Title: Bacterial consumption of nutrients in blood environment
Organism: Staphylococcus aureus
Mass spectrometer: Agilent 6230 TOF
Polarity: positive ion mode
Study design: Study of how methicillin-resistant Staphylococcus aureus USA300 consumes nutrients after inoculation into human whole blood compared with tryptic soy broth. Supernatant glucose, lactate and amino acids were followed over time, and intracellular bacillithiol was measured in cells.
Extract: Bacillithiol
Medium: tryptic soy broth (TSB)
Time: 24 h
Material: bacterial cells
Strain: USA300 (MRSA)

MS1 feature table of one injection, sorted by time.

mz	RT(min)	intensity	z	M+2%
769.156	4.08	4.0e4	-	-
781.499	4.08	1.9e4	-	-
638.623	4.08	1.1e4	1	-
310.120	4.08	8.8e3	-	-
394.236	4.08	8.4e3	-	-
356.290	4.08	7.5e3	-	-
80.948	4.10	4.3e4	-	-
471.287	4.10	4.3e4	1	-
399.243	4.10	1.3e4	-	-
116.115	4.10	1.2e4	-	-
826.221	4.10	9.2e3	-	-
136.127	4.10	9.0e3	-	-
358.225	4.10	7.3e3	-	-
486.289	4.10	6.1e3	-	-
759.517	4.12	3.0e4	-	-
296.141	4.12	2.2e4	-	-
184.090	4.12	1.6e4	-	-
182.018	4.12	1.0e4	-	-
344.232	4.12	8.3e3	-	-
251.111	4.13	7.2e3	-	-
297.136	4.13	6.1e3	-	-
422.406	4.15	1.8e4	1	-
542.257	4.15	7.2e3	-	-
250.100	4.17	3.5e4	-	-
440.230	4.17	2.5e4	1	-
138.991	4.17	1.3e4	-	-
598.424	4.17	1.2e4	-	-
782.498	4.17	9.5e3	-	-
486.457	4.17	9.0e3	-	-
355.234	4.17	8.0e3	-	-
432.175	4.17	7.1e3	-	-
539.328	4.17	6.3e3	-	-
620.407	4.18	2.2e4	1	-
714.096	4.18	1.2e4	-	-
82.945	4.20	1.5e4	-	-
69.044	4.20	1.3e4	-	-
377.210	4.22	7.3e3	-	-
288.294	4.22	6.9e3	-	-
520.351	4.22	6.5e3	-	-
370.226	4.23	3.1e4	-	-
533.396	4.23	7.6e3	-	-
381.231	4.23	6.8e3	-	-
479.294	4.23	6.4e3	-	-
337.142	4.23	6.4e3	-	-
121.974	4.25	1.7e4	-	-
87.055	4.25	1.1e4	-	-
210.119	4.25	1.0e4	-	-
437.246	4.25	8.8e3	-	-
589.440	4.25	7.8e3	-	-
165.001	4.25	7.7e3	-	-
612.488	4.27	3.2e4	1	-
272.265	4.27	2.1e4	-	-
350.146	4.27	8.3e3	-	-
488.370	4.27	7.1e3	-	-
488.275	4.27	7.0e3	-	-
302.291	4.27	6.4e3	-	-
773.531	4.28	9.0e3	-	-
458.399	4.28	8.1e3	-	-
397.225	4.28	7.0e3	-	-
351.237	4.28	6.2e3	-	-
156.141	4.28	6.2e3	-	-
402.185	4.28	6.2e3	-	-
180.020	4.30	3.0e4	-	-
288.290	4.30	8.6e3	-	-
243.145	4.30	6.9e3	-	-
163.004	4.32	2.2e4	-	-
371.230	4.32	9.3e3	-	-
496.211	4.32	7.3e3	-	-
220.090	4.33	2.2e4	-	-
284.204	4.33	1.4e4	-	-
341.263	4.33	1.3e4	-	-
553.218	4.33	1.2e4	-	-
172.130	4.33	1.1e4	-	-
208.088	4.33	8.9e3	-	-
867.528	4.33	6.2e3	-	-
387.155	4.35	1.5e4	-	-
497.228	4.35	9.4e3	-	-
970.426	4.35	7.0e3	-	-
386.168	4.37	1.7e4	-	-
143.072	4.37	9.1e3	-	-
384.346	4.37	7.3e3	-	-
584.458	4.38	4.6e4	1	13
481.272	4.38	1.7e4	-	-
262.137	4.38	1.5e4	-	-
136.067	4.38	1.2e4	-	-
245.122	4.38	1.2e4	-	-
488.365	4.38	6.5e3	-	-
283.135	4.40	2.1e4	-	-
219.101	4.40	1.4e4	-	-
464.202	4.40	1.2e4	-	-
478.317	4.40	8.8e3	-	-
323.162	4.40	7.1e3	-	-
83.050	4.40	6.6e3	-	-
425.166	4.40	6.1e3	-	-
453.350	4.42	4.6e4	1	-
480.175	4.42	2.3e4	1	-
356.146	4.42	1.4e4	-	-
430.392	4.42	6.9e3	-	-
646.232	4.42	6.0e3	-	-
339.133	4.43	1.3e4	-	-
